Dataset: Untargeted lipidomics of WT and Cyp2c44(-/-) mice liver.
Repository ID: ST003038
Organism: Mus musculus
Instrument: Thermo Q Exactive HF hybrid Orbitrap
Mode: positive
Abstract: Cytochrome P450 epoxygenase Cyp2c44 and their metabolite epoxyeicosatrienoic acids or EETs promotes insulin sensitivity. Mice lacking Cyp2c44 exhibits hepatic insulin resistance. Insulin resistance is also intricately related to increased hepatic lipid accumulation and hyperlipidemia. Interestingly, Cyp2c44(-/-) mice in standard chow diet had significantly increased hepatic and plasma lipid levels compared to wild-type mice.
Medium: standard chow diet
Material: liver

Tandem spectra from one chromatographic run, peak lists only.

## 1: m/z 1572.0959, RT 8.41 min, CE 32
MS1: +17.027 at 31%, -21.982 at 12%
124.999 13
184.073 100
782.570 39
783.573 3
790.575 1
808.586 14

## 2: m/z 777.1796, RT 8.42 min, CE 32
86.096 20
124.999 12
160.987 7
179.098 6
184.073 100
199.968 6
301.007 10
623.498 8
635.506 11
637.341 6

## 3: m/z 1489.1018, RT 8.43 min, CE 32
104.107 1
124.999 12
184.034 1
184.073 100
185.076 6
198.088 1
706.540 2
707.540 1
782.567 2
783.571 2
1489.100 62

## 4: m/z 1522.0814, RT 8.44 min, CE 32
124.999 12
184.073 100
185.076 6
732.553 6
733.558 5
758.570 34
759.573 32
760.576 1

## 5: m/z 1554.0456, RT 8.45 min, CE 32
107.085 4
109.101 5
117.070 7
119.085 5
121.101 5
124.999 12
129.069 3
131.085 8
133.101 3
135.116 4
143.085 3
145.101 4
159.117 3
184.073 100
185.076 9
265.252 3
313.274 3
339.288 3
354.279 2
623.503 68
624.507 54
649.519 69
650.522 63
764.523 39
765.527 38
790.543 50
791.547 52
792.548 2

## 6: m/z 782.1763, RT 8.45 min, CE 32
60.081 3
86.096 9
125.000 5
184.034 1
184.073 100
300.993 3

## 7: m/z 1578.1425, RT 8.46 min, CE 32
124.999 12
175.342 3
184.034 1
184.073 100
185.076 1
198.088 2
758.570 4
820.586 5
1578.143 71

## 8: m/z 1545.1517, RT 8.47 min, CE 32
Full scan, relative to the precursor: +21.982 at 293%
124.999 14
171.677 3
184.073 100
185.076 16
186.077 6
198.088 1
758.570 1
759.573 2
760.577 2
782.571 1
784.586 1
785.589 2
786.591 2
1545.151 85

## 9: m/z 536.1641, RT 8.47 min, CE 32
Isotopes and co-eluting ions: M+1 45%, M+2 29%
73.047 18
91.057 19
149.045 19
167.055 30
209.102 2
221.082 4
223.062 3
225.042 6
239.095 7
262.253 7
266.998 4
281.050 14
283.029 13
299.022 2
299.061 100
299.101 2
300.062 4
300.975 8
301.017 2
344.976 17
359.028 8
415.036 13
503.029 2
503.106 28
518.490 5
519.138 24
520.139 2
536.163 21

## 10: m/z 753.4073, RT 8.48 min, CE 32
69.097 39
89.917 41
139.093 41
278.104 39
300.970 70
301.009 100
380.714 38

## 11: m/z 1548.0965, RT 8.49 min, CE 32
125.000 12
184.073 100
184.112 1
185.076 6
758.570 33
759.573 28
784.585 9
785.590 7

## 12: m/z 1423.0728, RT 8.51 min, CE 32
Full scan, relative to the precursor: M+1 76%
117.058 2
125.000 11
125.148 3
184.073 100
300.966 5
301.006 6
436.699 2
758.570 53
759.566 4

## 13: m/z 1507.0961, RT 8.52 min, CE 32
120.862 1
124.999 10
184.073 100
185.077 7
236.952 1
246.969 1
300.989 5
415.575 1
758.571 41
759.427 3
759.574 42
760.577 2
1043.329 2

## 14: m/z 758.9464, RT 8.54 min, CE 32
60.081 4
71.073 1
86.096 16
104.107 1
124.999 10
184.073 100
185.076 3

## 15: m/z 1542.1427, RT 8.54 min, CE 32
124.999 11
171.342 3
184.073 100
198.088 1
758.571 3
784.586 3
1542.143 68

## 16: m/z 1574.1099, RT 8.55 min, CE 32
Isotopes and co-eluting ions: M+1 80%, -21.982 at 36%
125.000 12
184.073 100
185.076 3
758.573 2
784.586 31
785.590 2
808.587 11
809.589 6
810.600 18
811.604 1
834.601 1

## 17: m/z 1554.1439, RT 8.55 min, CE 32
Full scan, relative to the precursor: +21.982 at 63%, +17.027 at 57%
124.999 12
172.675 2
184.073 100
185.076 2
198.088 1
623.504 7
649.519 8
758.570 3
764.523 5
784.585 1
790.539 6
796.585 3
1554.143 66

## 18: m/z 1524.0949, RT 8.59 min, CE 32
124.999 11
184.073 100
185.076 1
758.570 11
759.572 1
784.585 54
785.590 4
834.601 4

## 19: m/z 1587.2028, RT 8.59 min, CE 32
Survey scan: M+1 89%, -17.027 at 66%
124.999 12
176.348 3
184.073 100
184.112 1
185.076 1
198.088 1
753.614 4
834.602 4
1587.202 75

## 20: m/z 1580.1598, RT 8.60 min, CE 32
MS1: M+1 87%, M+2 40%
124.999 12
175.566 3
184.073 100
185.076 1
198.088 1
746.570 4
834.602 4
1580.159 79

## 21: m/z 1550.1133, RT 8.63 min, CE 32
124.999 12
184.073 100
184.112 1
185.076 6
784.583 1
785.585 1
834.601 36
835.604 41
836.606 2

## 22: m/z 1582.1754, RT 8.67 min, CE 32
125.000 12
175.901 3
184.073 100
185.076 6
198.088 1
772.587 3
773.589 2
810.602 2
811.604 2
1582.183 3

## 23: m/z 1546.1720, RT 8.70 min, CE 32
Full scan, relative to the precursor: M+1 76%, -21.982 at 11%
124.999 13
171.790 3
184.073 100
185.076 3
198.088 1
760.586 3
786.600 3
1546.172 75

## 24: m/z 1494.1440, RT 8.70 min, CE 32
104.107 1
124.999 11
166.009 2
184.073 100
198.088 1
734.570 3
760.585 3
1494.143 64

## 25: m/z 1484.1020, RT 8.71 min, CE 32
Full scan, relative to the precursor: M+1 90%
104.107 1
124.999 11
184.073 100
734.569 4
760.585 68
761.589 4

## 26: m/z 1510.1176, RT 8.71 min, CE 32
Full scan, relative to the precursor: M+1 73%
125.000 9
184.073 100
760.586 58
761.589 5
786.602 10

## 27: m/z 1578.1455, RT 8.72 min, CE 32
124.999 12
184.073 100
185.076 6
760.586 8
761.589 7
786.601 21
787.605 20

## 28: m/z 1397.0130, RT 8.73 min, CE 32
125.000 10
184.073 100
185.076 7
301.008 3
370.339 3
460.051 2
580.979 2
734.570 36
735.574 33
1128.337 3
1145.990 3

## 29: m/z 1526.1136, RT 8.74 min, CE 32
125.000 11
184.073 100
185.076 7
734.570 46
735.573 40
736.575 1

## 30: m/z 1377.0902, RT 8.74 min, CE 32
124.999 10
133.909 6
184.073 100
185.075 6
203.011 6
233.135 7
272.166 6
288.254 6
300.996 27
760.585 34
761.594 38
856.076 7
963.751 7
1292.819 7

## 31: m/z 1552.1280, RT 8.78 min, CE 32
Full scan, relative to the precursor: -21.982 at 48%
125.000 11
184.073 100
185.076 2
760.586 72
761.589 4
786.600 2
787.611 1

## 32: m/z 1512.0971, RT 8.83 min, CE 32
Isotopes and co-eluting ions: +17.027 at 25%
105.070 7
107.085 4
109.101 9
117.070 2
119.085 7
121.101 5
123.117 5
131.085 3
133.101 5
135.116 3
137.132 3
147.117 3
184.073 7
203.179 5
263.236 2
267.268 3
310.310 2
330.279 2
341.304 35
342.308 11
603.534 100
604.537 78
627.535 80
628.538 69
744.555 45
745.558 41
768.554 60
769.557 58

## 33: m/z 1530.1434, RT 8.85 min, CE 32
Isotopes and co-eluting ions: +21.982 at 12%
124.999 12
184.073 100
184.112 1
185.076 6
761.590 1
762.592 2
786.600 13
787.605 14
812.617 13
813.620 14

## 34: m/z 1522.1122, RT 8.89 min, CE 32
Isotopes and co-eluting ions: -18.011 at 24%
105.070 6
107.085 5
109.101 6
119.085 6
121.101 6
124.999 8
131.085 4
133.101 4
184.073 72
185.077 7
294.315 5
341.304 4
361.273 19
387.288 12
392.292 26
484.281 3
603.534 36
604.535 3
611.539 7
628.538 3
629.550 100
630.555 5
637.555 9
744.554 18
752.559 42
753.561 3
770.570 55
778.575 27

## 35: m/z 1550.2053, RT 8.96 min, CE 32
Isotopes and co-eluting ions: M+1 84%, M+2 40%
124.999 12
172.238 3
184.073 100
185.076 1
198.088 1
762.601 3
788.616 4
1550.205 79

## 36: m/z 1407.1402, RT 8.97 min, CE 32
125.000 10
184.073 100
185.075 5
301.000 32
488.728 6
788.614 19
789.620 27
814.636 5
815.633 8

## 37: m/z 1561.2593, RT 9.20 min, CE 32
125.000 10
184.073 100
184.112 1
185.076 6
787.670 29
788.673 30

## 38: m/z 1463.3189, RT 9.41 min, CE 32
124.999 9
141.964 2
184.073 100
184.101 2
253.772 2
264.268 5
272.059 2
295.349 2
300.992 8
595.472 4
599.500 7
648.639 2
787.026 2
815.545 3
815.701 43
1227.278 2

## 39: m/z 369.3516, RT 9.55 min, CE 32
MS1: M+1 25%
57.034 3
57.070 14
67.054 6
69.070 8
71.085 10
81.070 15
83.085 8
85.101 6
93.070 4
95.085 16
97.101 5
105.070 4
107.085 5
109.101 12
119.085 4
121.101 5
123.117 5
133.101 5
135.116 10
147.117 16
149.132 6
161.132 14
175.148 6
189.163 3
203.179 3
215.179 5
243.211 3
369.347 100

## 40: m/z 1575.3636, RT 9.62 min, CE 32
109.100 2
109.743 2
121.101 2
125.000 2
135.091 6
153.102 8
184.073 8
233.069 13
251.079 44
252.269 9
253.270 2
264.268 100
264.301 3
265.273 20
282.278 11
283.281 2
300.998 10
313.034 6
331.045 60
332.050 3
614.623 4
632.634 67
633.637 48
634.649 2
650.646 3
953.543 23
954.542 4
1100.812 2

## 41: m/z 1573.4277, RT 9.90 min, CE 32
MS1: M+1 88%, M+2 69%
149.044 29
167.055 50
221.084 35
225.043 74
226.043 11
227.021 11
239.095 94
240.096 14
266.999 9
281.051 14
283.030 12
285.009 34
295.103 26
299.061 100
300.062 22
344.976 19
355.069 96
356.070 29
359.028 46
360.028 13
369.122 19
373.081 10
415.035 10
418.995 9
429.087 74
430.088 27
503.106 35
504.107 16

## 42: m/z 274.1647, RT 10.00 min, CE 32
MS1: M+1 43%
95.085 12
97.065 11
101.060 32
107.085 15
109.064 16
109.101 47
111.044 24
111.080 33
113.060 53
121.101 11
127.111 19
147.116 12
151.111 23
175.111 25
179.106 21
193.122 55
197.117 65
199.095 12
211.133 34
215.127 11
217.202 12
221.117 29
239.128 100
239.158 12
239.164 11
257.137 61
257.167 11
274.164 20

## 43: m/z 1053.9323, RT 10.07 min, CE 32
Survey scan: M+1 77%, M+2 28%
86.096 16
98.984 2
104.107 2
124.999 11
184.073 100
195.036 1
769.659 2
797.691 1
1053.928 16

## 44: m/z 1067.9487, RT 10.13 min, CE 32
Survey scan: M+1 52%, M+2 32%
86.096 15
98.984 2
104.107 1
124.999 11
184.073 100
264.268 3
783.674 3
1050.004 2
1067.941 16

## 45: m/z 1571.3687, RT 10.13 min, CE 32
109.101 56
121.102 27
123.116 26
184.073 100
212.843 65
212.866 61
300.991 78
575.502 69
577.513 45
601.518 60
874.782 72
1520.563 33

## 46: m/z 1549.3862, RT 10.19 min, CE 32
109.101 16
126.323 11
149.775 10
300.995 43
327.453 10
456.113 12
555.310 11
577.520 100
578.524 50
603.536 50
604.541 31
876.800 41
877.809 51
941.603 11

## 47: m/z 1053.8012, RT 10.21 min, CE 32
81.070 2
83.085 1
85.101 1
86.096 13
88.937 1
95.085 2
97.101 2
98.984 1
104.107 1
109.101 3
116.968 59
123.080 1
123.116 2
124.999 6
134.978 3
151.148 1
152.989 2
184.073 82
194.051 1
195.035 100
300.995 4
769.660 2
1036.049 2

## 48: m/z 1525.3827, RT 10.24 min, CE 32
107.085 7
108.711 7
109.101 8
121.102 8
123.116 11
137.391 7
168.935 7
171.814 7
176.766 6
190.816 7
207.186 6
217.195 12
217.217 6
265.252 8
300.983 11
329.467 7
523.499 7
575.504 11
577.517 100
579.536 9
603.534 74
876.802 66
877.807 8

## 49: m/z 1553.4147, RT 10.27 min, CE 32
107.086 5
109.101 14
121.101 10
123.116 10
135.116 11
149.133 4
172.368 3
198.871 3
239.239 3
265.253 7
300.976 11
568.172 3
575.506 4
577.518 59
578.522 30
603.534 36
604.539 22
605.550 96
606.552 52
631.567 66
632.570 46
888.815 5
904.835 79
905.837 100
906.843 4
930.839 6
931.851 6

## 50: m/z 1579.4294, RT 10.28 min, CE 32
109.101 32
114.932 14
121.101 22
123.117 18
184.073 31
233.492 17
300.972 39
301.012 30
386.798 16
476.204 18
507.895 15
577.516 18
601.522 19
603.533 48
604.536 27
605.544 22
631.561 100
632.568 60
633.581 26
930.842 64
931.853 88
999.484 17

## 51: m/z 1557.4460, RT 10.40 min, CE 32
109.101 9
121.101 10
122.566 6
137.132 6
184.073 10
201.538 6
217.193 9
265.252 6
300.971 6
330.931 6
577.518 100
578.522 43
605.553 38
605.652 9
606.553 19
607.566 75
608.568 41
633.581 97
634.584 58
906.850 60
907.853 78
1249.090 7
1471.922 7
